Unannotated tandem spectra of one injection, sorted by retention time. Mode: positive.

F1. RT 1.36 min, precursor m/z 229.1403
#mass,rel. int. %
97.9689,5
105.0336,7
110.0975,6
118.0871,21
119.0873,4
149.0612,8
149.1364,5
150.0629,6
154.9071,4
155.1160,7
165.1045,5
175.1071,4
183.1131,100
184.1170,15
192.1841,4
208.0591,4
211.1082,11
227.0858,6

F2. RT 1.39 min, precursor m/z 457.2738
#mass,rel. int. %
118.0853,12
138.0900,7
147.0458,6
183.1133,11
184.1143,5
186.9363,6
189.0956,5
229.0646,6
229.1179,100
230.1213,14
235.0892,6
285.0412,5
291.0565,6
294.9910,5
297.0847,7
315.0480,6
322.0117,7
437.5266,6

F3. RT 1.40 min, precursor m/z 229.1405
#mass,rel. int. %
105.0330,4
118.0864,62
138.0912,6
149.0595,11
150.0619,4
155.1177,7
183.1128,100
184.1157,20
185.1206,4
199.0629,3
208.0648,4
211.1040,6

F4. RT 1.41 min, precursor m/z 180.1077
#mass,rel. int. %
97.9710,20
108.9945,18
125.0956,20
133.0657,19
137.0582,21
141.9580,70
143.1053,43
144.1091,17
153.0565,20
159.9664,36
163.0009,17
163.0415,18
165.0891,18
165.8308,17
168.0891,21
171.0852,100
172.0772,21
177.9826,19

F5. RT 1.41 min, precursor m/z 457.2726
#mass,rel. int. %
118.0827,9
132.0767,8
138.0941,9
146.0589,9
161.9921,9
165.0968,9
229.1171,100
229.1542,9
230.0437,11
230.1243,13
295.2130,9
298.1996,9
299.1315,9
315.0459,9
321.0776,9
346.1279,11
347.1793,12
427.1662,9

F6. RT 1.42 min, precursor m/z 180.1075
#mass,rel. int. %
93.0301,22
118.0428,23
123.0438,19
125.0961,36
125.8385,20
126.1019,20
126.9450,28
131.9991,19
143.1055,85
159.0874,21
159.9673,21
162.0828,39
165.0897,50
170.0684,38
171.0849,100
171.1760,21
172.0825,20
173.0698,20

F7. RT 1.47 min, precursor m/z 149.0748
#mass,rel. int. %
105.0327,100
106.0402,38
109.0381,38
118.0472,41
118.9389,43
121.1019,31

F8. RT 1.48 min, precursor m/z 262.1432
#mass,rel. int. %
108.0190,9
125.0939,10
130.0642,16
132.0798,26
142.0640,13
143.1087,15
144.0808,23
144.1087,14
159.0921,55
160.0921,10
170.0603,13
171.0844,9
190.1059,10
196.9209,13
203.0808,11
227.0631,12
245.0919,100
246.0931,21

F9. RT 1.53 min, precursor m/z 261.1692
#mass,rel. int. %
125.0927,6
130.0492,22
130.8481,6
132.1019,100
133.1054,12
142.0487,7
151.1416,7
170.0555,6
198.1135,25
199.1231,7
211.1162,7
225.1449,6
240.9330,6
241.1274,8
243.1385,12
243.2346,6
244.1186,51
245.0912,18

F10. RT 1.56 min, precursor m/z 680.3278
#mass,rel. int. %
149.0587,9
291.1278,5
320.8961,6
337.1043,81
338.1100,10
339.1133,8
364.7800,6
365.1354,100
366.1387,28
366.9287,7
367.1334,9
378.0919,6
423.1078,7
477.0953,6
528.0546,5
574.5717,6
580.5207,6
662.2988,6

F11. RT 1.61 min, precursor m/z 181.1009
#mass,rel. int. %
97.0990,46
97.9697,100
100.9931,42
111.9684,52
113.9641,88
118.0428,56
118.9437,42
121.1040,46
133.0267,42
141.9589,81
143.0064,58
153.9631,52
155.0696,56
159.9637,46
163.9364,50
165.0591,50
165.0850,67
166.0921,50

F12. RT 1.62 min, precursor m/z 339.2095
#mass,rel. int. %
105.0331,11
110.0682,4
111.8464,4
120.0778,4
123.0504,4
145.1040,4
156.0797,4
163.0746,4
181.0827,62
182.0859,5
208.0969,5
220.0342,4
253.1069,5
270.0846,5
297.0093,4
299.2098,5
315.1568,5
337.1045,100

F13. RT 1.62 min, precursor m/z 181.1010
#mass,rel. int. %
93.0358,33
95.0546,36
97.9697,100
105.0291,30
108.9987,33
122.0490,32
133.9687,30
139.9624,32
141.0900,36
141.9563,70
153.0566,33
160.0368,32
160.1098,34
164.0943,30
165.0887,81
173.0515,30
178.9921,32
179.1093,36

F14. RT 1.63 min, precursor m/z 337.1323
#mass,rel. int. %
133.0314,17
133.0658,25
149.0635,17
160.9764,17
179.0665,15
181.0839,100
193.2247,23
215.0692,16
242.9276,17
245.1048,16
256.0813,20
269.1216,23
273.0698,15
274.1189,17
282.9087,21
303.0987,17
323.6624,15
335.1667,18

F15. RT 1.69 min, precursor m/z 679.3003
#mass,rel. int. %
163.0059,4
293.0986,4
334.9954,4
335.1046,5
337.1057,54
338.1037,10
339.1113,4
343.1600,4
363.9522,4
365.1340,100
366.1377,30
412.2820,4
505.5587,4
572.2714,5
592.1570,4
601.5955,6
630.0790,4
676.2844,4

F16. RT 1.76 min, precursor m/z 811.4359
#mass,rel. int. %
110.0717,100
125.0728,21
167.0930,21
172.0851,20
180.0764,21
211.1160,52
237.0995,21
249.1024,33
267.1077,29
298.1400,30
301.9919,21
305.1514,26
306.1073,21
508.2299,22
583.0671,24
595.8645,28
609.5517,22
610.5683,21

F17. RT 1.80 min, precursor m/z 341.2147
#mass,rel. int. %
105.0325,52
106.0340,7
110.0696,14
156.0780,55
157.0809,13
158.1134,14
163.0752,100
199.1650,7
230.0890,7
239.1277,7
241.0686,8
245.1173,7
263.1994,7
281.2957,9
282.1367,7
302.0818,9
312.0498,10
318.1523,10

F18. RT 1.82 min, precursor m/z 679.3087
#mass,rel. int. %
110.0696,12
183.1136,8
211.1219,9
263.0759,7
337.1053,59
338.1092,14
339.1007,7
365.1342,100
366.1404,39
437.2233,9
511.9319,8
627.2876,7
663.5990,9
669.2195,7
675.6749,8
675.9023,7
676.9728,8
677.7748,7

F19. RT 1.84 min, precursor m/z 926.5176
#mass,rel. int. %
283.0292,3
743.0217,3
922.0073,100
923.0104,91
924.0124,18

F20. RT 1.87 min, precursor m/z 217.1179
#mass,rel. int. %
103.0537,6
105.0338,8
115.0551,7
116.0605,6
117.0665,5
123.1167,6
127.0481,5
128.0507,8
130.0713,6
132.0836,6
143.0719,18
144.0808,100
145.0845,19
155.0730,7
173.1054,6
174.0522,8
181.0866,7
183.1014,6

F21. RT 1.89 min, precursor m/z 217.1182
#mass,rel. int. %
105.0338,6
112.0926,4
127.0530,6
132.0804,4
133.0989,4
143.0732,9
144.0803,100
145.0835,17
149.0320,4
153.0246,5
171.0903,6
174.1125,4
175.0767,4
181.0854,5
183.0650,4
187.0778,4
188.0678,5
197.0074,4

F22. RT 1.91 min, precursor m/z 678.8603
#mass,rel. int. %
156.0699,5
163.0702,5
173.0908,5
194.0824,5
225.1024,5
329.2415,5
337.1033,57
338.1039,20
339.1095,6
356.8748,5
365.1365,100
366.0645,5
366.1385,36
389.0339,5
391.9887,5
462.1952,5
561.7327,5
614.6036,6

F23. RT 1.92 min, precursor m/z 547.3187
#mass,rel. int. %
110.0699,23
129.1035,26
156.0759,19
211.1060,17
216.1406,15
231.1242,18
244.0879,15
337.1022,100
338.1075,13
340.2198,13
365.1338,15
402.0873,14
403.2044,14
517.9913,14
526.9893,22
538.5009,17
543.6987,15
545.5688,13

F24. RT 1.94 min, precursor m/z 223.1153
#mass,rel. int. %
95.0856,65
110.0745,50
144.1094,65
145.0466,52
147.0843,50
155.0729,50
156.9828,48
162.0706,59
166.0921,50
170.9055,48
179.1091,52
191.0666,50
205.0831,98
206.0791,48
207.0736,50
208.1021,48
220.9613,52
221.0742,100

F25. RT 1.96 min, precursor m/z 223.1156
#mass,rel. int. %
123.0471,79
124.0494,36
129.0528,36
132.0493,34
143.0516,34
149.1072,40
152.0889,42
158.1209,42
162.1086,37
163.0787,78
171.0616,36
179.1144,36
203.0354,48
203.1780,37
205.0854,99
207.0708,40
207.1389,100
215.0313,49

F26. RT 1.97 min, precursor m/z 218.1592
#mass,rel. int. %
99.0422,6
118.0622,6
125.0991,6
127.0772,13
137.0972,6
138.0497,9
146.0805,6
157.0974,7
165.0905,23
165.9922,6
167.1081,9
181.0952,7
182.0938,6
183.1019,100
184.1029,11
201.1059,13
207.0851,6
216.0530,6

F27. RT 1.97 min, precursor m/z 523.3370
#mass,rel. int. %
129.1043,100
139.0397,54
185.1031,54
199.0696,57
226.1536,89
278.1299,57
337.1059,65
347.1571,54
347.1868,54
365.1383,59
406.2086,57
425.1756,57
478.7644,54
489.5047,78
503.6608,54
505.1657,57
506.6908,54
515.4966,65

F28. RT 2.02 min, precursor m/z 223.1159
#mass,rel. int. %
96.9384,61
97.9729,58
115.0570,64
117.0748,64
119.0451,67
149.1048,64
151.9933,73
159.0774,70
160.9941,61
167.0750,73
169.0495,64
177.0184,58
183.0278,76
184.0928,73
197.0911,61
205.0827,100
209.0152,64
216.1407,61

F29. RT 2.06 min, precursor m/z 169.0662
#mass,rel. int. %
94.0338,4
96.0224,5
106.0381,4
107.0862,8
109.0284,23
110.0287,5
111.0064,23
111.0445,7
112.0096,7
123.0460,4
125.0600,17
126.0326,10
127.0376,9
139.0396,6
141.0542,100
142.0566,11
151.0417,14
154.0274,7

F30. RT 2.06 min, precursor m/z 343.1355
#mass,rel. int. %
97.0265,14
105.0326,48
108.0231,9
109.0339,8
110.0682,9
123.0435,12
163.0762,100
164.0757,16
165.0176,8
165.0563,9
171.1187,9
172.1033,9
181.0480,34
193.0495,8
197.1262,15
211.9807,10
282.0832,9
333.1203,13

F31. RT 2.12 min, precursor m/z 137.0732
#mass,rel. int. %
103.0428,96
108.0914,47
111.0761,36
112.0431,45
115.0059,43
121.0496,66
121.9129,40
122.0370,100
133.0154,40
135.0433,49

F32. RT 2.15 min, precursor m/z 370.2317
#mass,rel. int. %
110.0703,100
145.9989,52
147.9828,52
161.0951,64
163.0695,61
167.0365,55
171.0979,93
173.0882,50
211.0901,52
213.1026,55
223.0929,84
257.1149,50
258.1649,50
280.1565,50
324.1957,59
329.0504,59
331.6741,61
368.2267,52

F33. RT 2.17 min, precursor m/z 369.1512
#mass,rel. int. %
105.0413,35
139.0374,35
154.0644,33
167.1008,32
171.1000,70
180.0391,36
185.0782,100
207.1052,35
223.0900,78
227.0110,32
254.1077,41
284.0538,38
285.0735,45
294.0818,33
310.1561,32
335.2142,32
367.1331,75
367.2869,35

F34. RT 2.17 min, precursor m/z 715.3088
#mass,rel. int. %
91.0539,5
167.0725,7
185.0797,17
186.0832,17
223.0976,5
265.0114,5
267.1682,5
288.0860,5
343.1383,5
347.1372,6
365.1369,12
369.1148,100
370.1190,31
371.1220,5
385.0443,5
547.2192,7
622.7643,6
712.7895,5

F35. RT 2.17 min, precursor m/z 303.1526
#mass,rel. int. %
94.0421,13
119.0473,10
122.0357,20
137.0593,100
138.0630,8
143.1190,10
153.0692,13
156.0782,6
169.0705,6
181.0714,6
182.0724,6
220.1081,8
237.0170,6
243.1539,6
263.0373,6
263.1502,8
284.1476,8
285.1440,13

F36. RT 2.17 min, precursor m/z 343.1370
#mass,rel. int. %
91.0520,7
99.0504,7
105.0335,38
110.0349,10
120.0790,12
123.0461,7
123.9786,7
163.0734,100
164.0808,12
169.0496,7
181.0496,14
185.0806,31
200.0662,8
205.0558,7
211.1104,7
229.1219,7
256.8281,7
341.1588,9

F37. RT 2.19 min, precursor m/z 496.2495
#mass,rel. int. %
110.0370,10
125.0589,14
133.0512,11
153.0542,20
154.0634,13
155.0334,6
170.0515,7
185.0817,100
186.0842,22
228.0908,6
241.0872,6
275.0811,8
281.1010,7
311.1143,14
317.1201,8
347.1311,29
351.0990,8
463.2133,8

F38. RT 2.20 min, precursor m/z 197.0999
#mass,rel. int. %
96.9600,6
99.0398,5
105.0718,5
108.0227,9
110.0343,15
112.0442,5
125.0584,43
137.0609,5
140.0449,5
142.0261,5
149.0605,5
151.0396,100
151.0763,8
153.0390,5
176.0752,4
179.0701,52
179.1357,5
180.0756,9

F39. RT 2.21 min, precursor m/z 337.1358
#mass,rel. int. %
113.0546,73
118.0644,70
129.1025,77
153.0565,73
162.0908,77
167.1007,77
169.0860,73
174.9714,80
189.0699,80
201.0551,97
206.0591,87
206.0937,73
215.0634,100
217.0537,73
234.0538,80
248.8827,93
266.3140,83
285.1303,80

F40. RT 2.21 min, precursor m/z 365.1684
#mass,rel. int. %
106.0422,46
120.0800,48
127.1108,44
137.0598,100
167.0727,74
171.1266,56
233.1600,43
258.9992,54
261.1583,78
263.1404,43
265.0630,44
279.0525,43
299.0999,44
303.1332,52
309.1168,43
350.1941,44
362.6828,44
362.7509,46

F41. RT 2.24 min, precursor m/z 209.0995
#mass,rel. int. %
93.0664,18
105.0330,50
105.0686,18
136.0130,28
144.0401,19
149.0592,50
162.0219,18
168.0735,19
177.0155,21
178.0612,70
179.0355,19
179.0653,42
181.0863,30
189.1091,21
191.0664,18
194.0578,100
200.9112,22
207.1021,22

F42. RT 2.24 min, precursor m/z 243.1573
#mass,rel. int. %
81.9943,5
101.0570,5
105.0758,4
129.0651,23
132.1018,37
141.0703,5
143.1180,5
144.0830,4
160.0845,4
167.1031,5
179.1063,4
197.1288,100
198.1294,13
199.0835,4
199.1308,5
207.1507,4
209.0927,5
225.0825,4

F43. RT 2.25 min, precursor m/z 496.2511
#mass,rel. int. %
125.0601,16
133.0484,13
153.0540,32
154.0616,20
170.0578,8
185.0808,100
186.0836,9
194.0569,8
197.0800,10
209.0813,26
227.0911,24
228.0928,6
281.1015,35
299.1112,15
311.1143,6
317.1217,21
347.1292,6
453.1282,7

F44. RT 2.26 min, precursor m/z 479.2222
#mass,rel. int. %
115.0387,26
125.0587,22
178.0604,30
182.0585,35
184.0698,21
185.0793,55
194.0578,47
197.0791,48
206.0591,22
209.0800,91
210.0837,28
221.0787,24
227.0907,100
263.0913,22
281.0998,93
299.1107,28
311.1116,22
317.1221,24

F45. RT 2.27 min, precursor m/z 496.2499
#mass,rel. int. %
115.0378,34
125.0618,30
133.0475,23
153.0531,16
170.0609,16
185.0789,100
186.0881,23
194.0574,13
209.0798,47
224.0874,13
227.0912,28
279.1288,15
281.1006,39
283.1461,14
299.1122,26
301.0548,15
311.1075,28
317.1179,19

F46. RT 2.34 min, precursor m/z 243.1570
#mass,rel. int. %
95.0450,5
107.0784,5
111.0782,5
124.0849,5
129.0665,10
132.1012,79
141.0642,9
147.0073,5
153.0936,7
161.0875,6
197.1280,100
198.1306,22
199.1358,5
200.0613,5
205.1470,5
211.1047,7
211.1335,16
241.1425,19

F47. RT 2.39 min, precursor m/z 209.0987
#mass,rel. int. %
95.0857,36
99.0425,32
105.0339,30
105.0708,42
107.0846,28
113.0601,27
119.0827,24
121.0668,27
123.0816,65
124.0804,22
133.0405,19
149.0609,52
149.0966,44
165.1275,27
177.0610,22
189.1290,48
193.1224,22
207.1371,100

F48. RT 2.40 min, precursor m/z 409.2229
#mass,rel. int. %
108.0438,39
115.0847,37
124.0394,100
147.1137,46
151.0706,37
166.0435,36
209.0785,59
218.1066,36
234.1634,36
239.1105,40
248.7259,37
250.0738,64
251.0734,53
268.0796,54
278.1562,47
293.1805,37
341.1190,37
405.1633,43

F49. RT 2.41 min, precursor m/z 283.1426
#mass,rel. int. %
111.0781,11
121.0683,15
125.0969,18
135.1172,13
141.0940,11
164.0586,12
179.0621,14
209.1187,11
211.0999,20
241.0194,13
241.0784,12
243.2406,12
247.2422,11
265.0953,11
265.1417,43
266.1440,19
268.0788,17
281.1322,100

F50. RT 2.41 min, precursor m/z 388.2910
#mass,rel. int. %
97.0657,6
105.0726,6
113.0609,7
123.0813,9
133.0865,47
136.0896,7
149.0986,14
177.1116,37
203.0675,6
207.1371,16
221.1373,8
266.1694,9
309.1972,9
327.2040,9
332.0144,6
371.2271,100
372.2305,19
373.2346,6

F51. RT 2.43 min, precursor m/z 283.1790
#mass,rel. int. %
113.0166,26
125.0915,30
128.0542,29
135.0502,29
155.1200,35
160.9891,26
168.0634,29
196.0514,29
207.1081,27
214.0761,27
247.2338,44
249.1506,38
259.0762,29
261.2570,27
264.1478,27
265.1394,69
268.0757,31
281.1342,100

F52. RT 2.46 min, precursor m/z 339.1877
#mass,rel. int. %
91.0539,7
98.9752,7
105.0331,9
127.0795,7
131.0869,6
132.1019,7
181.0452,9
188.0553,8
203.0080,7
225.0977,7
245.0986,7
261.1059,7
279.1290,7
298.0670,7
307.0786,7
322.1439,8
323.2332,7
337.1038,100

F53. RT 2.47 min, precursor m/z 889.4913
#mass,rel. int. %
121.0668,7
159.1125,6
189.0902,9
193.0859,14
199.1107,9
217.1197,9
229.1258,11
247.1300,12
265.1438,100
266.1461,8
267.1499,8
283.1528,15
427.1883,9
445.2062,27
446.2084,14
467.1910,6
468.1889,8
579.1646,6

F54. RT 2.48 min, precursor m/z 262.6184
#mass,rel. int. %
105.0759,20
110.9733,29
115.0548,18
121.0638,17
145.0083,16
158.9921,17
182.0589,17
188.1235,18
189.0929,24
193.0843,37
217.1272,18
223.1033,17
227.0715,50
243.1175,24
251.0846,95
252.0894,30
260.0923,20
261.1084,100

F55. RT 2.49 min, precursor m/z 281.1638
#mass,rel. int. %
97.0324,41
109.0672,72
117.0038,39
121.0625,38
123.0813,38
175.0767,41
193.0616,43
217.0566,43
218.0596,36
220.1374,48
238.1333,70
242.0451,36
247.2386,39
251.0869,43
263.1254,41
265.1394,100
269.1640,46
279.1223,51

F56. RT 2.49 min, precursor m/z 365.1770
#mass,rel. int. %
102.0409,67
107.0437,67
116.0744,64
120.9290,61
145.0610,61
161.9997,61
168.0634,64
177.0183,75
202.1335,75
207.0628,97
209.0714,67
212.0512,81
215.0867,67
216.0793,81
317.1174,81
319.1175,100
363.1556,67
363.2055,64

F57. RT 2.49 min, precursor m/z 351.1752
#mass,rel. int. %
104.0715,50
110.0662,50
119.0191,62
120.0822,60
129.1048,62
167.1444,57
184.0663,69
186.0674,55
193.0616,100
223.0618,55
225.1155,64
255.0180,55
273.0993,52
293.2077,57
315.0247,62
316.0561,55
342.2179,55
349.2459,52

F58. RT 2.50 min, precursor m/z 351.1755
#mass,rel. int. %
97.0285,41
120.0517,48
137.0563,41
165.0585,43
191.0655,48
193.0699,48
194.0603,45
205.1181,48
207.1152,50
235.1091,43
253.0690,45
289.1781,41
291.1922,50
297.1464,41
307.0438,41
333.1131,50
341.6737,45
349.2356,100

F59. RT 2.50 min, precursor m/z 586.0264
#mass,rel. int. %
187.1076,64
206.8305,64
221.0806,87
226.1160,69
227.1068,100
234.9948,62
247.0948,91
255.1250,84
283.1453,80
323.1484,60
325.1651,71
338.1070,96
411.2614,60
445.9934,67
480.2325,62
481.7329,78
550.6241,76
583.1885,98

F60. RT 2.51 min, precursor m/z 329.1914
#mass,rel. int. %
105.0320,14
107.0491,100
108.0556,18
115.0532,19
131.0481,23
133.0611,10
144.0568,13
145.0616,13
149.0591,56
149.0959,18
173.0628,21
173.0986,13
197.0926,11
215.1094,49
233.0783,47
233.1169,14
239.1075,10
275.1280,14

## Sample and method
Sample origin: Homo sapiens
Instrument: maXis
Sample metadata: material: skin swab
Project: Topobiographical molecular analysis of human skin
